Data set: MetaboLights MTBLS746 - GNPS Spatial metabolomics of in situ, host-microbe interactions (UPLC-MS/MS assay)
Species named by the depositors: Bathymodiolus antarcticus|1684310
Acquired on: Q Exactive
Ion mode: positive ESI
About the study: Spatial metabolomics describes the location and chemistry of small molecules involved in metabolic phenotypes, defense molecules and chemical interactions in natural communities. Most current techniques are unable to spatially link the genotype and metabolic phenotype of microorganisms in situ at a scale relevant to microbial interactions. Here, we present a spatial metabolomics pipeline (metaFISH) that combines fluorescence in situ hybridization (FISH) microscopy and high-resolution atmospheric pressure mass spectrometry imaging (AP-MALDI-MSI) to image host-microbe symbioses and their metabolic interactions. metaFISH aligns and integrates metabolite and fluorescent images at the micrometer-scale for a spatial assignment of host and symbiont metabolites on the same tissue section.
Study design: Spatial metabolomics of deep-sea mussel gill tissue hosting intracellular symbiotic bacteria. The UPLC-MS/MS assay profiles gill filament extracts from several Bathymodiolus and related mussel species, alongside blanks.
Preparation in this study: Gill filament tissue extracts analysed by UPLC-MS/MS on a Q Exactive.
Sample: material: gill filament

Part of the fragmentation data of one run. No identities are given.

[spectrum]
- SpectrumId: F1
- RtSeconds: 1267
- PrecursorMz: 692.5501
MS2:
186.0775 (120),
185.0767 (275),
184.0732 (999),
86.0969 (48)

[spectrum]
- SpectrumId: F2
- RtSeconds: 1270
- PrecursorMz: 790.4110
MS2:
732.4537 (999),
689.4111 (65),
478.2300 (192),
413.2060 (172),
299.1953 (91),
185.9902 (82),
184.0733 (168),
167.9795 (177)

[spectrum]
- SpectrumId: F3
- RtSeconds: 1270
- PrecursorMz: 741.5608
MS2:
185.0766 (142),
184.0732 (999),
168.0783 (217),
86.0969 (50)

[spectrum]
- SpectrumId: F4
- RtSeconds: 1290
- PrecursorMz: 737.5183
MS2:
596.5005 (999),
412.2217 (60),
164.0082 (374),
120.9663 (301)

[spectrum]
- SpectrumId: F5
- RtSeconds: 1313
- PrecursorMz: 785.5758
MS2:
186.0776 (229),
185.0767 (339),
184.0733 (999),
86.0969 (64)

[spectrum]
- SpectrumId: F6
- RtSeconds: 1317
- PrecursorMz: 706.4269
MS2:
186.0776 (126),
185.0766 (260),
184.0732 (999),
86.0970 (60),
66.9084 (54)

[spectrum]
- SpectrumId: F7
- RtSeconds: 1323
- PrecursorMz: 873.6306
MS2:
284.0890 (656),
266.0784 (999),
262.2526 (460),
248.0680 (158),
223.0363 (249),
184.0731 (47),
182.0577 (63),
164.0470 (86),
140.0470 (489),
122.0366 (117)

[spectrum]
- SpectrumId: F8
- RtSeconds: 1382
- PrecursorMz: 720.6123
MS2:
186.0775 (109),
185.0766 (262),
184.0732 (999),
86.0969 (49)

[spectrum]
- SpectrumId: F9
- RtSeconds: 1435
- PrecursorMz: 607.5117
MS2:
551.3275 (59),
495.2648 (999),
439.2024 (618),
383.1398 (163),
57.0706 (50)

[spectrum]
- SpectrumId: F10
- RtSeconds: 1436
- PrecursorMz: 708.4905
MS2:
607.3900 (195),
551.3278 (689),
495.2652 (999),
439.2027 (127)

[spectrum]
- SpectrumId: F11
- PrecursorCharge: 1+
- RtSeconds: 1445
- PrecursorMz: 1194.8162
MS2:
899.6003 (122),
843.5377 (146),
787.4755 (193),
731.4132 (575),
711.2779 (98),
675.3507 (550),
619.2884 (540),
563.2262 (999),
415.1742 (134),
219.1739 (580)

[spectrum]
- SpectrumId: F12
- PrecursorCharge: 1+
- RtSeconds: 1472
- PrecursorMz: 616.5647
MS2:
280.2631 (122),
262.2525 (999),
250.2526 (195),
95.0859 (48)

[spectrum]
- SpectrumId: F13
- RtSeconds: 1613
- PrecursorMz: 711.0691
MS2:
391.0532 (62),
340.0468 (151),
338.0497 (562),
336.0521 (307),
285.0468 (522),
283.0494 (404),
179.0403 (623),
177.0434 (999),
88.0640 (160),
71.0376 (162)

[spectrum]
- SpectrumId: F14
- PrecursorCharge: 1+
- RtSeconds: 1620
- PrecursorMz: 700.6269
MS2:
161.0267 (65),
143.0161 (999),
115.0214 (302),
89.0061 (324),
73.0291 (55),
55.0187 (476)

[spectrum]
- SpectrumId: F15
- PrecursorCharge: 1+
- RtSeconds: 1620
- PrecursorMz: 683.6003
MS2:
161.0266 (59),
143.0161 (999),
115.0214 (407),
89.0061 (464),
73.0291 (72),
55.0187 (713)

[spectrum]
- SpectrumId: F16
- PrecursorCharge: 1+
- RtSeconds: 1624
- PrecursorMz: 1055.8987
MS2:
477.2635 (245),
449.2681 (123),
431.2573 (180),
421.2006 (999),
393.2053 (184),
375.1949 (253),
365.1379 (427),
349.2159 (135),
337.1432 (159),
271.0963 (148)

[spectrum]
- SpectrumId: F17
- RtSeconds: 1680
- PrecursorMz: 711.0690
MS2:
340.0460 (132),
338.0494 (441),
336.0527 (307),
287.0435 (151),
285.0467 (375),
283.0495 (384),
179.0404 (614),
177.0433 (999),
88.0640 (147),
71.0376 (141)

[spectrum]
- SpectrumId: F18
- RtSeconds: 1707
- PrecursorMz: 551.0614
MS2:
495.2656 (724),
439.2029 (999),
383.1402 (553),
327.0778 (117),
107.0495 (40),
93.0371 (85),
82.9455 (45),
80.9484 (83),
71.0862 (51),
57.0707 (112)

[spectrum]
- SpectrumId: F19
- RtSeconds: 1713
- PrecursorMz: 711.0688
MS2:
340.0463 (161),
338.0499 (525),
336.0534 (270),
287.0435 (70),
285.0465 (532),
283.0499 (425),
179.0405 (854),
177.0434 (999),
88.0640 (159),
71.0376 (140)

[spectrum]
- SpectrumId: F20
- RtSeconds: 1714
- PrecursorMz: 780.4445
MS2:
430.6963 (254),
372.7377 (424),
370.7391 (213),
314.7788 (372),
312.7818 (268),
256.8205 (980),
254.8234 (999),
198.8619 (342),
196.8648 (527),
80.9484 (899)

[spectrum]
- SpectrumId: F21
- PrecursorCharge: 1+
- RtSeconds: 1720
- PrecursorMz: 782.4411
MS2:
374.7341 (229),
372.7379 (255),
314.7791 (289),
258.8177 (373),
256.8206 (999),
254.8234 (547),
198.8621 (327),
196.8651 (271),
184.0731 (222),
80.9484 (492)

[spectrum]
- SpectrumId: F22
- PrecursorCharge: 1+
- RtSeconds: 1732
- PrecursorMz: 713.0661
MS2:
340.0468 (460),
338.0497 (520),
336.0522 (202),
287.0437 (350),
285.0468 (507),
283.0494 (248),
181.0375 (223),
179.0404 (999),
177.0434 (791),
66.9260 (301)

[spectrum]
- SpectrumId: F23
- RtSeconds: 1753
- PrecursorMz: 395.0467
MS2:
298.9115 (650),
199.9076 (555),
123.1169 (522),
107.0858 (685),
97.1015 (608),
96.8932 (999),
95.0860 (684),
83.0860 (801),
71.0862 (520),
57.0707 (598)

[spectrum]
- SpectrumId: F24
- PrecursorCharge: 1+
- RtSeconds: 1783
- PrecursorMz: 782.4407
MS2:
372.7375 (266),
316.7757 (231),
314.7787 (361),
258.8174 (424),
256.8204 (999),
254.8234 (657),
198.8619 (391),
196.8649 (297),
82.9454 (252),
80.9484 (831)

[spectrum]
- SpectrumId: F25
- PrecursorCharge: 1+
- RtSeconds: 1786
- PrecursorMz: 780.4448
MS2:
430.6959 (185),
372.7370 (380),
314.7791 (327),
312.7814 (258),
256.8204 (808),
254.8233 (999),
198.8621 (274),
196.8650 (348),
82.9454 (176),
80.9483 (647)

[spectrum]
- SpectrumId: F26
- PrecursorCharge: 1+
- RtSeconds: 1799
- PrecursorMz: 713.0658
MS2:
340.0468 (457),
338.0495 (700),
336.0526 (324),
287.0436 (386),
285.0466 (593),
283.0499 (340),
181.0374 (268),
179.0403 (999),
177.0433 (979),
66.9261 (395)

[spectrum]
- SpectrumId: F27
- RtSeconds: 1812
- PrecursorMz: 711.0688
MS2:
340.0471 (176),
338.0497 (549),
336.0527 (220),
287.0434 (121),
285.0468 (515),
283.0498 (472),
179.0405 (668),
177.0435 (999),
88.0641 (139),
71.0862 (54)

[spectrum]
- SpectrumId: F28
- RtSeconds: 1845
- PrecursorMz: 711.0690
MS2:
340.0472 (154),
338.0494 (540),
336.0527 (374),
287.0442 (140),
285.0468 (546),
283.0493 (379),
179.0405 (597),
177.0435 (999),
88.0641 (159),
71.0376 (57)

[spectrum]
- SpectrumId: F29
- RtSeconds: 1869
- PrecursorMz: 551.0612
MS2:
495.2655 (744),
439.2029 (999),
383.1402 (564),
327.0776 (154),
256.8207 (45),
198.8622 (55),
93.0371 (79),
82.9454 (54),
80.9484 (108),
57.0707 (139)

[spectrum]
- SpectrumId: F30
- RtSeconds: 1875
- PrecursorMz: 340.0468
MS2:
316.6968 (156),
299.1257 (148),
179.0408 (756),
177.0431 (548),
118.9969 (149),
95.0859 (253),
66.9311 (847),
66.9291 (999),
58.9862 (143),
53.9778 (133)
